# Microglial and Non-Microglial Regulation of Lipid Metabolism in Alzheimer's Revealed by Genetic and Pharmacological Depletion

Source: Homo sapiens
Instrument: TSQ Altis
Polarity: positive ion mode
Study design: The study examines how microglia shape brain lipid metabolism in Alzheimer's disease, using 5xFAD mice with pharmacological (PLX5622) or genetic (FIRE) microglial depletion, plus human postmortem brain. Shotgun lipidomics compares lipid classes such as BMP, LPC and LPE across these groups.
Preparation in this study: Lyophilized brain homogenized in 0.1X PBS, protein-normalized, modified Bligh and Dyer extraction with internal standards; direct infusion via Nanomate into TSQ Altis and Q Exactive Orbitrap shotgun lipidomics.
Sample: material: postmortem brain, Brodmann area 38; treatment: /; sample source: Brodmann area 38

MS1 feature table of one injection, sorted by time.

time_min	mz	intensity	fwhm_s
0.25	702.8	2.6e5	28
0.27	824.5	3.3e5	7
0.27	860.3	2.8e5	55
0.27	892.2	2.5e5	18
0.28	598.3	5.8e5	6
0.28	597.4	5.0e5	13
0.28	839.1	2.5e5	10
0.30	845.7	7.3e5	5
0.30	846.7	7.0e5	41
0.30	517.2	3.4e5	45
0.30	520.4	2.9e5	17
0.30	923.5	2.6e5	47
0.32	820.8	5.4e5	9
0.32	651.7	4.6e5	7
0.32	605.2	3.5e5	35
0.32	748.7	3.3e5	21
0.32	517.8	3.1e5	9
0.32	828.9	3.0e5	5
0.32	677.0	2.7e5	17
0.32	650.0	2.7e5	38
0.32	620.8	2.6e5	39
0.32	666.2	2.5e5	47
0.32	630.9	2.5e5	8
0.33	913.6	6.2e5	18
0.33	844.9	3.7e5	15
0.33	607.4	3.4e5	29
0.33	609.3	3.2e5	22
0.33	589.7	3.0e5	22
0.33	573.7	2.9e5	7
0.33	566.3	2.9e5	45
0.33	595.1	2.7e5	7
0.33	971.2	2.5e5	13
0.33	921.1	2.5e5	25
0.33	685.1	2.4e5	293
0.35	842.2	4.9e5	7
0.35	657.8	3.4e5	9
0.35	687.8	3.3e5	20
0.35	847.2	3.0e5	10
0.35	660.7	2.9e5	18
0.35	861.1	2.8e5	11
0.35	678.1	2.6e5	25
0.35	582.7	2.6e5	16
0.35	685.6	2.5e5	27
0.37	575.5	9.2e5	5
0.37	674.2	3.5e5	296
0.37	665.0	2.7e5	4
0.37	698.6	2.7e5	13
0.37	903.3	2.7e5	5
0.38	710.2	4.5e5	14
0.38	910.2	3.4e5	17
0.38	881.6	2.7e5	300
0.38	942.3	2.6e5	18
0.38	960.5	2.6e5	24
0.38	933.2	2.4e5	14
0.38	955.2	2.4e5	5
0.40	647.6	6.8e5	4
0.40	772.6	4.7e5	27
0.40	853.5	2.9e5	19
0.40	891.0	2.5e5	20
0.40	941.8	2.4e5	11
0.42	968.7	5.0e5	9
0.42	674.7	3.6e5	19
0.42	898.6	3.0e5	285
0.42	571.4	2.5e5	25
0.42	664.0	2.5e5	21
0.42	662.9	2.4e5	13
0.43	698.7	2.9e5	282
0.43	884.8	2.8e5	29
0.43	895.0	2.4e5	10
0.43	953.6	2.4e5	18
0.45	595.4	8.9e5	5
0.45	594.7	3.4e5	13
0.45	903.7	3.3e5	37
0.45	826.4	2.8e5	19
0.45	909.5	2.7e5	16
0.45	897.2	2.7e5	29
0.45	920.4	2.4e5	20
0.45	594.3	2.4e5	26
0.47	614.4	3.7e5	10
0.47	852.8	3.4e5	19
0.47	898.2	3.4e5	13
0.47	910.6	3.0e5	302
0.47	666.8	2.6e5	14
0.47	802.0	2.5e5	12
0.47	618.0	2.5e5	21
0.47	905.4	2.4e5	9
0.47	935.4	2.4e5	10
0.48	947.9	9.5e5	10
0.48	503.3	3.2e5	8
0.48	874.0	2.6e5	8
0.48	858.4	2.6e5	17
0.48	906.5	2.6e5	294
0.48	957.0	2.4e5	22
0.50	888.7	5.0e5	13
0.50	711.5	4.0e5	24
0.50	827.2	3.1e5	12
0.50	907.4	2.9e5	7
0.50	716.3	2.4e5	12
0.52	671.4	6.0e5	8
0.53	538.3	5.6e5	5
